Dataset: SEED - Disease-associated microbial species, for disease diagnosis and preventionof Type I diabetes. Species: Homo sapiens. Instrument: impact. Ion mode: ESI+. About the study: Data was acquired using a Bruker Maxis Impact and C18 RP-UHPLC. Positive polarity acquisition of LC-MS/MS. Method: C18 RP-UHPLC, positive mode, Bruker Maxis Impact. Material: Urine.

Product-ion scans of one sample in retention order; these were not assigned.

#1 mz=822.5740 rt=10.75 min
mass: 226.954; 409.264; 438.291; 467.315; 496.335; 525.350; 554.374; 612.420; 688.622; 764.195; 764.535; 764.860; 765.205; 795.548; 802.897; 803.226; 803.563; 822.574
I(rel): 0.012; 0.011; 0.015; 0.012; 0.017; 0.007; 0.009; 0.009; 0.010; 0.010; 0.009; 0.009; 0.008; 0.007; 0.010; 0.010; 0.010; 1.000

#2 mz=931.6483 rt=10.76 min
mass: 157.101; 226.953; 227.199; 255.236; 929.621; 931.650
I(rel): 0.012; 0.042; 0.016; 0.019; 0.021; 1.000

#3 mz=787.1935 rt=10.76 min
mass: 158.968; 187.037; 226.951; 744.846; 745.185; 764.196; 764.397; 764.439; 764.531; 764.798; 764.865; 765.203; 765.536; 765.874; 783.883; 784.864; 785.199; 785.535
I(rel): 0.028; 0.026; 0.050; 0.046; 0.028; 0.810; 0.025; 0.026; 1.000; 0.043; 0.580; 0.283; 0.188; 0.048; 0.044; 0.085; 0.088; 0.055

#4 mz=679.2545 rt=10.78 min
mass: 129.987; 158.965; 226.956; 337.106; 338.107; 365.138; 366.139; 367.148; 665.961; 666.209; 677.461; 677.571
I(rel): 0.026; 0.064; 0.053; 0.434; 0.103; 1.000; 0.228; 0.045; 0.026; 0.024; 0.124; 0.055

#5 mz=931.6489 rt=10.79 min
mass: 158.967; 216.924; 226.952; 352.900; 420.885; 764.856; 795.555; 869.084; 929.147; 929.244; 929.326; 931.652
I(rel): 0.018; 0.018; 0.061; 0.015; 0.021; 0.016; 0.020; 0.019; 0.014; 0.018; 0.015; 1.000

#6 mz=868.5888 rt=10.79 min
mass: 158.965; 216.925; 226.952; 227.199; 265.964; 822.235; 822.574; 822.910; 823.246; 823.909; 865.589; 865.924; 866.080; 866.277; 866.328; 866.600; 866.894; 868.585
I(rel): 0.025; 0.032; 0.089; 0.034; 0.059; 0.164; 0.273; 0.179; 0.077; 0.030; 0.033; 0.035; 0.033; 0.058; 0.029; 0.042; 0.046; 1.000

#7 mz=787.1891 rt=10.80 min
mass: 90.977; 187.041; 226.953; 744.846; 745.188; 764.196; 764.530; 764.865; 765.132; 765.202; 765.535; 765.860; 783.879; 784.560; 784.787; 784.870; 785.206; 785.536
I(rel): 0.024; 0.024; 0.068; 0.042; 0.025; 0.711; 1.000; 0.707; 0.024; 0.408; 0.154; 0.042; 0.026; 0.025; 0.023; 0.038; 0.049; 0.054

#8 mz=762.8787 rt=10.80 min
mass: 158.965; 216.925; 226.952; 352.900; 409.270; 438.291; 467.314; 525.350; 554.367; 554.872; 692.619; 693.620; 744.851; 745.185; 745.518; 745.845; 760.839; 761.177
I(rel): 0.240; 0.332; 1.000; 0.294; 0.293; 0.306; 0.416; 0.274; 0.262; 0.248; 0.543; 0.299; 0.555; 0.908; 0.260; 0.311; 0.358; 0.318

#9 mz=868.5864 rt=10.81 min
mass: 216.925; 226.953; 227.203; 265.960; 362.926; 420.887; 822.230; 822.574; 822.915; 823.241; 865.592; 865.930; 866.096; 866.360; 866.591; 866.686; 866.912; 868.585
I(rel): 0.032; 0.114; 0.033; 0.049; 0.039; 0.032; 0.141; 0.228; 0.177; 0.106; 0.044; 0.052; 0.042; 0.035; 0.079; 0.032; 0.059; 1.000

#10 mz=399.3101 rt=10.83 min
mass: 90.980; 129.989; 399.310
I(rel): 0.038; 0.140; 1.000

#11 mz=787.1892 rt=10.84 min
mass: 187.041; 226.954; 764.196; 764.354; 764.533; 764.865; 765.201; 765.532; 765.865; 766.197; 783.883; 784.876; 785.190; 785.534
I(rel): 0.021; 0.039; 0.872; 0.021; 1.000; 0.625; 0.367; 0.137; 0.057; 0.020; 0.021; 0.027; 0.040; 0.051

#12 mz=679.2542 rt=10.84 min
mass: 216.925; 226.951; 270.983; 337.107; 338.109; 365.137; 366.140; 367.145; 677.466; 677.579
I(rel): 0.050; 0.097; 0.026; 0.440; 0.101; 1.000; 0.217; 0.032; 0.200; 0.123

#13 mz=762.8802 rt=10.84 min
mass: 216.925; 226.953; 352.898; 409.270; 438.286; 438.790; 447.289; 467.311; 496.335; 525.348; 554.375; 583.899; 692.614; 693.629; 737.501; 744.844; 745.183; 759.526
I(rel): 0.437; 1.000; 0.282; 0.357; 0.509; 0.457; 0.396; 0.437; 0.533; 0.389; 0.304; 0.269; 0.506; 0.240; 0.286; 0.324; 0.452; 0.259

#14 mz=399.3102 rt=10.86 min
mass: 129.988; 379.318; 397.295; 399.310
I(rel): 0.107; 0.043; 0.041; 1.000

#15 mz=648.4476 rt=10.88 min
mass: 158.965; 226.953; 243.941; 337.043; 337.106; 338.109; 628.764; 629.105; 629.427; 645.537; 646.172; 648.444
I(rel): 0.040; 0.053; 0.026; 0.029; 1.000; 0.154; 0.071; 0.064; 0.022; 0.024; 0.021; 0.484

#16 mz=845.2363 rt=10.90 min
mass: 158.965; 226.955; 265.962; 822.238; 822.444; 822.573; 822.758; 822.907; 823.009; 823.241; 823.574; 823.898; 824.543; 841.251; 841.580; 841.920; 842.248; 842.585
I(rel): 0.026; 0.087; 0.036; 0.768; 0.038; 1.000; 0.036; 0.654; 0.025; 0.413; 0.204; 0.056; 0.023; 0.025; 0.093; 0.112; 0.057; 0.055

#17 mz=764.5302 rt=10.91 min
mass: 226.953; 380.249; 409.269; 438.292; 467.309; 496.330; 525.354; 745.182; 764.530
I(rel): 0.009; 0.007; 0.010; 0.009; 0.009; 0.009; 0.006; 0.006; 1.000

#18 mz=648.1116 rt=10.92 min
mass: 90.977; 158.965; 226.955; 243.940; 265.965; 337.106; 338.109; 505.332; 628.762; 645.549; 646.550; 648.111
I(rel): 0.017; 0.021; 0.042; 0.020; 0.028; 0.784; 0.105; 0.017; 0.016; 0.021; 0.018; 1.000

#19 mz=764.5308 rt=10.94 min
mass: 226.953; 409.271; 438.293; 447.295; 467.310; 496.331; 525.357; 679.466; 737.506; 764.531
I(rel): 0.011; 0.007; 0.009; 0.007; 0.008; 0.008; 0.006; 0.005; 0.006; 1.000

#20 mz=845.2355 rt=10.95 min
mass: 158.964; 226.954; 822.238; 822.467; 822.572; 822.712; 822.908; 823.242; 823.497; 823.577; 823.912; 824.237; 841.233; 841.587; 841.920; 842.254; 842.594; 843.569
I(rel): 0.032; 0.064; 0.753; 0.028; 1.000; 0.033; 0.789; 0.453; 0.026; 0.207; 0.077; 0.024; 0.027; 0.105; 0.110; 0.083; 0.047; 0.033

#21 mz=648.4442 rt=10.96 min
mass: 158.967; 226.953; 243.945; 265.964; 337.106; 338.109; 447.297; 467.310; 648.446
I(rel): 0.012; 0.028; 0.008; 0.010; 0.385; 0.062; 0.009; 0.008; 1.000

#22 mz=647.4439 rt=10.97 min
mass: 158.965; 226.953; 243.945; 265.964; 337.106; 338.109; 380.247; 389.251; 438.292; 438.796; 554.376; 621.417; 645.543; 647.449
I(rel): 0.041; 0.078; 0.020; 0.057; 1.000; 0.078; 0.039; 0.025; 0.045; 0.021; 0.024; 0.022; 0.020; 0.412

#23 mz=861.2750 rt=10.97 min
mass: 226.953; 420.879; 641.436; 822.227; 822.569; 822.899; 824.560; 825.067; 825.568; 840.921; 858.224; 858.583; 859.156; 859.256; 859.329; 859.505; 859.598; 861.269
I(rel): 0.075; 0.019; 0.019; 0.024; 0.032; 0.028; 0.047; 0.032; 0.034; 0.023; 0.021; 0.040; 0.017; 0.033; 0.021; 0.018; 0.048; 1.000

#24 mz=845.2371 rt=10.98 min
mass: 226.950; 265.966; 764.525; 822.238; 822.445; 822.573; 822.834; 822.910; 823.106; 823.242; 823.579; 823.913; 824.249; 841.585; 841.918; 842.258; 842.587; 843.565
I(rel): 0.069; 0.024; 0.031; 0.688; 0.026; 1.000; 0.032; 0.703; 0.021; 0.422; 0.172; 0.099; 0.031; 0.077; 0.094; 0.103; 0.054; 0.044

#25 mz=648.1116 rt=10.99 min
mass: 90.977; 129.990; 158.964; 226.954; 243.944; 283.265; 337.106; 338.109; 409.272; 438.293; 438.792; 505.342; 621.428; 645.566; 646.564; 648.111
I(rel): 0.011; 0.007; 0.016; 0.023; 0.009; 0.006; 0.291; 0.048; 0.008; 0.014; 0.006; 0.007; 0.007; 0.006; 0.006; 1.000

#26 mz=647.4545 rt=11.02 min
mass: 129.987; 158.964; 226.956; 265.964; 337.106; 338.111; 389.250; 447.289; 467.312; 505.340; 525.352; 645.430; 647.454
I(rel): 0.021; 0.076; 0.051; 0.023; 1.000; 0.112; 0.038; 0.039; 0.048; 0.021; 0.023; 0.023; 0.342

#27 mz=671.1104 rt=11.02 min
mass: 129.988; 158.965; 226.952; 265.966; 647.449; 647.779; 648.107; 648.179; 648.442; 648.781; 649.116; 649.449; 651.450; 651.701; 667.580; 668.125; 668.462; 668.977
I(rel): 0.135; 0.158; 0.396; 0.205; 0.154; 0.096; 0.898; 0.063; 1.000; 0.724; 0.229; 0.172; 0.105; 0.100; 0.152; 0.055; 0.093; 0.057

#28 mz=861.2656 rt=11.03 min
mass: 158.966; 226.954; 352.903; 447.296; 467.827; 496.335; 765.188; 822.565; 822.910; 824.554; 825.067; 825.554; 841.253; 841.928; 857.902; 858.583; 859.585; 861.267
I(rel): 0.025; 0.079; 0.021; 0.024; 0.018; 0.018; 0.019; 0.042; 0.030; 0.031; 0.052; 0.022; 0.021; 0.025; 0.019; 0.039; 0.049; 1.000

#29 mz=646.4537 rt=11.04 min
mass: 129.987; 158.966; 226.952; 337.108; 389.248; 438.289; 447.295; 467.314; 467.810; 505.329; 643.521; 643.773; 644.449
I(rel): 0.071; 0.085; 0.080; 1.000; 0.043; 0.088; 0.058; 0.048; 0.050; 0.045; 0.043; 0.045; 0.050

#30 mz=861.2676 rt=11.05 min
mass: 216.922; 226.952; 265.963; 496.332; 822.239; 822.568; 824.561; 825.052; 825.558; 841.252; 857.601; 857.946; 858.587; 858.840; 858.917; 859.106; 859.575; 861.267
I(rel): 0.019; 0.051; 0.020; 0.020; 0.034; 0.039; 0.038; 0.049; 0.040; 0.026; 0.024; 0.023; 0.050; 0.021; 0.026; 0.023; 0.050; 1.000
